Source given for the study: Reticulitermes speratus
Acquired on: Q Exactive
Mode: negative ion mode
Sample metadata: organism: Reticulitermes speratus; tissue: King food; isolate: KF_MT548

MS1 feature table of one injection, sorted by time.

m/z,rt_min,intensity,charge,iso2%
324.8840,2.59,5.2e4,-,-
262.9130,2.59,2.0e4,-,-
490.7864,2.59,2.0e4,-,-
417.8573,2.59,1.9e4,-,-
355.8518,2.59,1.8e4,-,-
472.8157,2.59,1.7e4,-,-
519.7825,2.59,1.3e4,-,-
462.8047,2.59,1.3e4,-,-
489.7894,2.59,1.2e4,-,-
333.8686,2.59,1.2e4,-,-
494.8239,2.59,9.8e3,-,-
240.9120,2.59,9.2e3,-,-
476.8334,2.59,8.5e3,-,-
234.1589,2.63,7.8e4,-,-
340.8567,2.63,7.5e4,-,-
530.0917,2.63,4.2e4,-,-
253.1458,2.63,3.9e4,-,-
393.8200,2.63,2.1e4,-,-
541.7497,2.63,1.9e4,-,-
275.8810,2.63,1.9e4,-,-
582.7503,2.63,1.8e4,-,-
297.9605,2.63,1.7e4,-,-
326.8318,2.63,1.6e4,-,-
522.7804,2.63,1.5e4,-,-
568.7751,2.63,1.4e4,-,-
552.7815,2.63,1.3e4,-,-
347.8742,2.63,1.1e4,-,-
458.7885,2.63,1.1e4,-,-
242.9768,2.63,1.0e4,-,-
258.9603,2.63,9.7e3,-,-
521.2176,2.63,8.9e3,-,-
484.7926,2.66,6.3e4,-,-
225.8980,2.66,5.4e4,-,-
453.7905,2.66,4.0e4,-,-
482.7933,2.66,3.1e4,-,-
304.9094,2.66,2.8e4,-,-
386.8436,2.66,1.8e4,-,-
585.7490,2.66,1.6e4,-,-
369.8797,2.66,1.3e4,-,-
361.0127,2.66,1.2e4,-,-
460.7868,2.66,1.2e4,-,-
277.8781,2.66,1.1e4,-,-
464.8243,2.66,8.5e3,-,-
437.8167,2.71,5.5e4,-,-
466.7978,2.71,2.2e4,1,-
601.7220,2.71,1.9e4,-,-
398.8409,2.71,1.6e4,-,-
423.8389,2.71,1.5e4,-,-
418.8481,2.71,1.3e4,-,-
452.8453,2.71,1.3e4,-,-
480.7969,2.71,1.2e4,-,-
478.7800,2.71,1.1e4,-,-
342.8170,2.71,1.0e4,-,-
527.8113,2.71,9.7e3,-,-
281.0045,2.71,9.4e3,-,-
311.9764,2.71,9.2e3,-,-
237.9253,2.71,8.1e3,-,-
539.7516,2.73,2.9e4,-,-
328.8315,2.73,1.5e4,-,-
343.9970,2.73,1.3e4,-,-
538.8053,2.73,1.3e4,-,-
387.8151,2.73,9.6e3,-,-
487.8136,2.73,8.2e3,-,-
480.7801,2.73,8.2e3,-,-
656.7192,2.77,3.1e4,-,-
306.9104,2.77,2.2e4,-,-
661.7158,2.77,2.1e4,-,-
244.0023,2.77,1.5e4,-,-
502.7652,2.77,1.1e4,-,-
240.9036,2.77,9.7e3,-,-
340.8379,2.80,2.1e4,-,-
441.8117,2.80,2.0e4,-,-
450.8467,2.80,2.0e4,-,-
339.8403,2.80,1.5e4,-,-
567.7759,2.80,1.2e4,-,-
304.8714,2.80,1.2e4,-,-
521.8170,2.80,1.0e4,-,-
233.1493,2.80,9.5e3,-,-
352.8712,2.80,8.8e3,-,-
305.8624,2.83,6.5e4,-,-
257.9555,2.83,1.7e4,-,-
420.8237,2.83,1.6e4,-,-
344.8172,2.83,1.5e4,-,-
358.8122,2.83,1.4e4,-,-
461.7823,2.83,1.2e4,-,-
371.1497,2.83,1.2e4,-,-
431.9999,2.83,1.0e4,-,-
374.9917,2.83,9.9e3,-,-
324.8605,2.83,9.8e3,-,-
419.8570,2.83,9.1e3,-,-
323.9118,2.83,9.0e3,-,-
488.7713,2.83,8.9e3,-,-
278.9040,2.87,7.5e4,-,-
486.7916,2.87,5.5e4,-,-
388.8443,2.87,3.1e4,-,-
387.8359,2.87,1.9e4,-,-
603.7205,2.87,1.5e4,-,-
309.1725,2.87,1.4e4,-,-
250.9087,2.87,1.4e4,-,-
383.8592,2.87,1.3e4,-,-
475.9899,2.87,1.0e4,-,-
328.8446,2.87,9.3e3,-,-
669.7103,2.87,8.8e3,-,-
410.8654,2.87,8.7e3,-,-
468.8202,2.90,4.6e4,1,62
283.1120,2.90,1.3e4,-,-
239.0606,2.90,1.1e4,-,-
554.7791,2.90,1.1e4,-,-
445.7605,2.90,8.6e3,-,-
396.9939,2.94,4.3e4,-,-
383.9844,2.94,4.1e4,-,-
355.0309,2.94,1.6e4,-,-
425.8380,2.94,9.9e3,-,-
599.7233,2.94,9.6e3,-,-
408.7914,2.94,9.3e3,-,-
566.7765,2.98,2.2e4,-,-
349.9068,2.98,1.2e4,-,-
381.8798,2.98,1.1e4,-,-
459.7676,2.98,1.0e4,-,-
425.9926,2.98,9.0e3,-,-
422.8400,2.98,8.5e3,-,-
305.9111,2.98,8.4e3,-,-
241.8930,2.98,8.1e3,-,-
660.7143,3.01,7.2e4,-,-
297.8288,3.01,2.5e4,-,-
426.8365,3.01,1.6e4,-,-
326.8475,3.01,1.6e4,-,-
470.7844,3.01,1.3e4,-,-
390.8406,3.01,1.2e4,-,-
587.7476,3.01,1.1e4,-,-
435.8212,3.01,9.2e3,-,-
351.9067,3.04,1.7e4,-,-
342.8378,3.04,1.4e4,-,-
428.8300,3.04,8.0e3,-,-
276.9085,3.07,1.0e4,-,-
288.9288,3.07,8.7e3,-,-
321.8909,3.10,1.5e4,-,-
454.8419,3.10,1.2e4,-,-
491.8273,3.10,1.1e4,-,-
392.8377,3.10,1.0e4,-,-
466.8366,3.10,9.6e3,-,-
308.8586,3.13,2.4e4,-,-
252.9174,3.16,7.3e4,-,-
494.7934,3.16,7.1e4,-,-
505.8057,3.16,7.0e4,-,-
274.8603,3.16,6.2e4,-,-
290.8553,3.16,5.2e4,-,-
479.8053,3.16,5.2e4,-,-
459.7855,3.16,5.2e4,-,-
432.8229,3.16,5.0e4,-,-
361.8917,3.16,5.0e4,-,-
237.9311,3.16,5.0e4,-,-
299.9198,3.16,4.9e4,-,-
320.8660,3.16,4.3e4,-,-
278.8545,3.16,4.3e4,-,-
503.8069,3.16,4.3e4,-,-
262.8594,3.16,4.2e4,-,-
355.8631,3.16,4.0e4,-,-
229.9379,3.16,3.9e4,-,-
360.8828,3.16,3.9e4,-,-
378.7803,3.16,3.7e4,-,-
446.9911,3.16,3.4e4,-,-
497.8155,3.16,3.4e4,-,-
257.9147,3.16,3.2e4,-,-
504.7839,3.16,3.1e4,-,-
336.8814,3.16,3.0e4,-,-
314.8521,3.16,2.8e4,-,-
364.8763,3.16,2.8e4,-,-
504.7650,3.16,2.5e4,-,-
342.8267,3.16,2.4e4,-,-
337.8901,3.16,2.3e4,-,-
317.8815,3.16,2.3e4,-,-
434.8227,3.16,2.3e4,-,-
246.8648,3.16,2.2e4,-,-
379.8415,3.16,2.2e4,-,-
334.8819,3.16,2.1e4,-,-
230.9869,3.16,2.1e4,-,-
319.9073,3.16,2.0e4,-,-
311.8623,3.16,2.0e4,-,-
335.9256,3.16,1.9e4,-,-
258.9532,3.16,1.6e4,-,-
412.8555,3.20,1.0e4,-,-
506.7843,3.20,1.0e4,-,-
367.8795,3.20,8.2e3,-,-
469.8337,3.25,2.3e4,-,-
438.8177,3.25,1.1e4,-,-
494.8249,3.25,9.0e3,-,-
480.1733,3.25,8.9e3,-,-
378.9103,3.25,8.5e3,-,-
267.9117,3.25,8.2e3,-,-
263.8673,3.28,1.7e4,-,-
482.8145,3.31,3.7e4,-,-
311.8351,3.31,8.8e3,-,-
295.9068,3.34,5.2e4,-,-
261.8522,3.34,2.0e4,-,-
298.9151,3.34,2.0e4,-,-
478.8200,3.34,1.5e4,-,-
584.7503,3.34,1.2e4,-,-
337.9184,3.34,1.2e4,-,-
299.8270,3.34,1.1e4,-,-
